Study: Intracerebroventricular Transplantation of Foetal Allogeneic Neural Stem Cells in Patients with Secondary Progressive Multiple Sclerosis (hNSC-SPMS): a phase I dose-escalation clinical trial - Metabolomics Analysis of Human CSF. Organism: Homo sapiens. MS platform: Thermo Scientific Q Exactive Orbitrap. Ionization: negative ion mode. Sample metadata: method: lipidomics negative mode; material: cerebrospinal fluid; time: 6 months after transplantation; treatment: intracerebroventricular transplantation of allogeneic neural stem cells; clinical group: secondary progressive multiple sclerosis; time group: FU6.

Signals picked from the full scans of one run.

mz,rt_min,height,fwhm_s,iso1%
259.1186,2.48,8.5e4,5,-
663.0556,2.48,6.6e4,9,-
286.1665,2.48,5.8e4,5,-
573.0897,2.48,5.6e4,6,-
526.0903,2.48,5.5e4,4,-
166.0465,2.48,4.3e4,3,-
157.0346,2.48,3.4e4,4,-
157.0859,2.48,2.8e4,4,-
140.0705,2.49,1.1e5,11,-
511.0074,2.49,1.0e5,14,-
143.0451,2.49,7.9e4,4,-
333.1384,2.49,5.3e4,4,-
390.3125,2.49,5.2e4,7,-
327.0937,2.50,5.0e4,4,-
464.0964,2.50,4.9e4,7,-
217.0388,2.51,9.5e4,91,-
477.2490,2.51,7.5e4,21,-
210.0661,2.51,6.1e4,3,-
159.9745,2.51,4.8e4,9,-
153.0659,2.51,2.9e4,4,-
567.0884,2.52,9.9e4,3,-
525.0412,2.52,5.2e4,3,-
190.0975,2.52,3.4e4,3,-
407.0854,2.52,1.1e5,5,-
613.0755,2.52,1.0e5,4,-
243.0355,2.55,1.1e5,16,-
358.9932,2.55,9.3e4,8,-
182.0817,2.55,4.6e4,7,-
355.9985,2.55,1.2e5,13,-
226.9868,2.55,1.2e5,7,-
242.1757,2.55,1.1e5,13,-
281.0158,2.55,1.0e5,6,-
271.0129,2.58,8.5e4,14,-
530.1375,2.59,1.1e5,5,-
253.2170,2.60,1.2e5,15,-
432.1233,2.60,9.5e4,10,-
185.1540,2.60,8.2e4,10,-
708.0775,2.60,7.2e4,4,-
202.9870,2.60,5.8e4,17,-
365.2668,2.61,9.5e4,11,-
453.0373,2.61,7.9e4,7,-
149.0709,2.61,6.9e4,13,-
159.9473,2.61,3.8e4,3,-
227.0039,2.62,1.2e5,20,-
190.0977,2.62,4.4e4,8,-
475.1308,2.63,1.2e5,9,-
279.2331,2.64,7.5e4,5,-
580.0694,2.66,7.9e4,5,-
493.0689,2.66,7.0e4,6,-
313.6566,2.67,9.5e4,9,-
1001.2165,2.68,1.2e5,5,-
1003.2159,2.68,1.2e5,6,-
983.2065,2.70,9.0e4,12,-
164.0820,2.70,5.8e4,9,-
421.0484,2.70,5.3e4,7,-
169.0972,2.70,4.6e4,7,-
1000.2552,2.71,1.2e5,8,-
333.1382,2.71,9.4e4,13,-
390.3124,2.71,6.0e4,4,-
171.1018,2.71,4.0e4,8,-
596.1555,2.73,9.7e4,8,-
217.0388,2.73,7.7e4,18,-
567.0871,2.73,6.0e4,6,-
179.9040,2.75,1.2e5,18,-
371.1206,2.75,1.1e5,7,-
316.0577,2.75,1.1e5,8,-
223.6770,2.77,1.1e5,6,-
391.0196,2.77,9.4e4,8,-
223.1447,2.77,8.9e4,10,-
305.9634,2.77,8.7e4,5,-
163.0864,2.77,4.2e4,5,-
159.9473,2.77,4.0e4,5,-
1285.2387,2.77,9.6e4,4,-
312.4996,2.77,8.9e4,9,-
213.1492,2.77,7.3e4,7,-
418.9598,2.77,7.0e4,8,-
164.8185,2.77,5.3e4,7,-
165.2606,2.77,4.8e4,10,-
1062.1847,2.79,1.2e5,8,-
195.1134,2.79,5.0e4,9,-
755.1320,2.80,1.1e5,6,-
683.0920,2.80,1.0e5,9,-
390.3128,2.80,9.6e4,5,-
407.2652,2.81,9.2e4,15,-
171.1380,2.81,9.2e4,14,-
157.0972,2.81,7.9e4,12,-
311.2954,2.82,1.2e5,5,-
159.9746,2.82,5.4e4,9,-
155.0814,2.82,4.9e4,4,-
151.0865,2.82,4.6e4,5,-
749.1474,2.84,1.1e5,3,-
985.2044,2.85,1.1e5,4,-
179.0556,2.85,1.2e5,3,-
908.2279,2.85,7.7e4,7,-
355.0209,2.85,7.5e4,3,-
226.9866,2.88,1.2e5,8,-
208.9756,2.88,8.3e4,10,-
340.0007,2.88,7.9e4,8,-
526.1105,2.89,1.2e5,8,-
355.0340,2.89,8.2e4,7,-
